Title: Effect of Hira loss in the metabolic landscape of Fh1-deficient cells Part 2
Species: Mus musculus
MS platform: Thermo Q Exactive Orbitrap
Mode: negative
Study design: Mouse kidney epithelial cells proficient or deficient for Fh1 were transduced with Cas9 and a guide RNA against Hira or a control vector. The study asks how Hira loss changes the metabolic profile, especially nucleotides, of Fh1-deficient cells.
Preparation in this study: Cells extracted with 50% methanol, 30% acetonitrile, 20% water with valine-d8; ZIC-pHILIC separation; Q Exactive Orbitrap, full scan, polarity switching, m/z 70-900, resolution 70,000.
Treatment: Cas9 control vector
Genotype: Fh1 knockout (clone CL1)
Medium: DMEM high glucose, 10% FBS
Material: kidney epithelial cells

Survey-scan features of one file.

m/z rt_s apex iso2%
482.981 852 1.4e5 -
221.150 852 9.2e4 -
222.122 852 8.5e4 -
80.965 854 3.1e5 -
191.011 854 1.0e5 -
96.960 855 1.2e6 -
100.986 855 2.8e5 -
116.929 856 4.5e5 -
101.024 857 4.4e5 -
122.025 859 1.4e5 -
204.033 859 1.3e5 -
91.040 860 3.5e5 -
248.024 860 2.8e5 -
94.981 861 7.4e5 -
87.009 861 4.9e5 -
78.959 861 4.7e5 -
137.001 861 8.5e4 -
89.025 862 1.2e6 -
147.030 862 2.7e5 -
134.047 862 2.5e5 -
73.030 864 7.8e5 -
601.010 864 5.5e5 -
698.987 864 4.2e5 -
289.010 864 1.9e5 -
720.969 864 1.4e5 -
622.992 864 1.1e5 -
185.118 864 9.7e4 -
158.925 864 8.9e4 -
180.067 864 8.5e4 -
796.965 865 2.2e5 -
365.066 865 1.0e5 -
98.025 866 7.7e5 -
556.926 867 9.2e4 -
116.929 869 9.0e5 -
458.949 870 1.4e5 -
438.083 872 5.8e5 -
360.971 872 1.3e5 -
84.009 874 7.0e5 -
369.000 874 1.0e5 -
296.820 876 1.1e5 -
111.009 879 4.7e5 -
101.024 879 4.2e5 -
100.986 879 2.9e5 -
522.987 879 1.6e5 -
226.030 881 8.3e5 -
96.960 881 7.2e5 -
551.044 881 4.0e5 -
475.049 881 1.4e5 -
573.026 881 9.2e4 -
641.943 883 1.0e5 -
219.187 885 1.2e5 -
73.030 886 7.6e5 -
543.951 886 2.1e5 -
134.895 888 5.0e5 -
178.884 888 3.6e5 -
197.895 888 3.3e5 -
274.873 888 2.4e5 -
180.842 888 1.6e5 -
178.844 888 1.2e5 -
145.062 888 1.1e5 -
198.893 888 9.3e4 -
116.929 889 7.5e5 -
87.009 890 4.9e5 -
254.914 891 2.9e5 -
174.947 891 2.4e5 -
113.036 891 1.0e5 -
96.009 893 3.1e5 -
220.900 894 1.3e5 -
136.962 894 1.1e5 -
87.009 897 4.4e5 -
238.911 897 1.3e5 -
98.025 898 7.4e5 -
84.009 899 6.7e5 -
118.952 900 1.9e5 -
99.926 900 8.4e4 -
224.916 902 1.1e5 -
234.992 903 9.3e5 3
117.019 903 7.8e5 -
102.986 903 2.7e5 -
260.892 903 1.2e5 -
73.030 904 7.2e5 -
112.937 904 1.4e5 -
209.009 904 9.4e4 -
85.030 909 4.8e5 -
111.009 909 4.0e5 -
84.009 912 7.2e5 -
238.128 913 1.6e5 -
98.025 914 7.2e5 -
293.176 914 3.1e5 -
195.906 914 1.7e5 -
185.091 914 1.2e5 -
456.848 914 8.5e4 -
194.906 916 1.2e6 -
265.057 916 6.7e5 -
169.098 916 5.8e5 -
239.140 916 4.1e5 -
118.051 916 3.1e5 -
243.075 916 2.6e5 -
307.081 916 1.9e5 -
140.072 916 1.7e5 -
313.186 916 1.7e5 -
241.145 916 1.7e5 -
115.921 916 1.2e5 -
319.064 916 9.1e4 -
308.072 916 8.5e4 -
237.125 917 1.1e6 -
216.928 917 6.5e5 -
385.016 917 2.7e5 -
287.039 917 1.5e5 -
433.145 917 8.7e4 -
87.009 918 4.6e5 -
428.017 918 1.0e5 -
73.030 919 7.3e5 -
336.888 919 2.5e5 -
238.109 919 1.6e5 -
198.918 919 1.4e5 -
94.030 919 1.1e5 -
363.022 919 8.6e4 -
78.959 923 3.0e5 -
116.929 924 1.0e6 -
98.025 924 7.3e5 -
238.911 927 1.3e5 -
78.959 928 2.9e5 -
224.916 928 1.1e5 -
260.892 928 9.3e4 -
84.009 929 6.6e5 -
112.937 932 9.4e5 -
73.030 935 7.3e5 -
196.976 935 1.9e5 -
96.960 935 1.7e5 -
106.041 936 1.1e5 -
184.061 936 8.9e4 -
195.086 938 5.7e5 -
315.046 938 1.6e5 -
235.079 938 1.4e5 -
369.059 938 1.4e5 -
94.981 940 9.4e5 -
131.083 940 8.9e5 -
98.025 940 7.3e5 -
271.082 940 5.3e5 -
543.171 940 1.2e5 -
174.102 940 1.2e5 -
467.036 940 8.7e4 -
369.198 941 2.4e5 -
347.217 941 2.3e5 -
445.193 941 1.9e5 -
413.023 941 1.2e5 -
384.193 941 1.2e5 -
467.176 941 1.2e5 -
489.158 941 9.3e4 -
293.064 942 4.7e5 -
156.078 942 1.2e5 -
178.060 942 1.1e5 -
391.041 943 2.1e5 -
164.035 943 1.8e5 -
285.135 945 3.4e5 -
156.067 945 1.1e5 -
73.030 947 7.5e5 -
94.993 948 3.2e5 -
87.009 951 4.6e5 -
96.009 952 3.6e5 -
117.019 956 6.8e5 -
112.052 956 3.2e5 -
78.959 957 2.6e5 -
152.927 959 1.0e5 -
196.895 961 2.3e5 -
87.009 962 4.5e5 -
78.959 964 2.3e5 -
117.019 965 7.4e5 -
220.900 966 1.1e5 -
176.942 968 1.3e5 -
136.950 968 1.2e5 -
238.911 969 1.4e5 -
336.888 969 1.3e5 -
219.167 971 1.0e5 -
192.920 973 8.7e4 -
219.165 974 1.0e5 -
98.025 975 6.9e5 -
286.013 975 1.3e5 -
87.009 976 4.3e5 -
78.959 976 2.0e5 -
116.929 978 9.7e5 -
143.916 978 2.5e5 -
156.949 987 9.9e4 -
116.929 988 8.1e5 -
91.040 989 3.0e5 -
98.025 990 7.4e5 -
120.046 990 1.2e5 -
89.025 992 1.2e6 -
78.959 992 2.0e5 -
260.892 993 1.6e5 -
73.030 994 7.2e5 -
102.056 994 3.0e5 -
90.971 995 2.5e5 -
84.009 999 6.0e5 -
129.056 1003 4.0e5 -
78.959 1008 1.7e5 -
74.994 1010 9.0e4 -
80.965 1013 2.4e5 -
116.929 1019 7.1e5 -
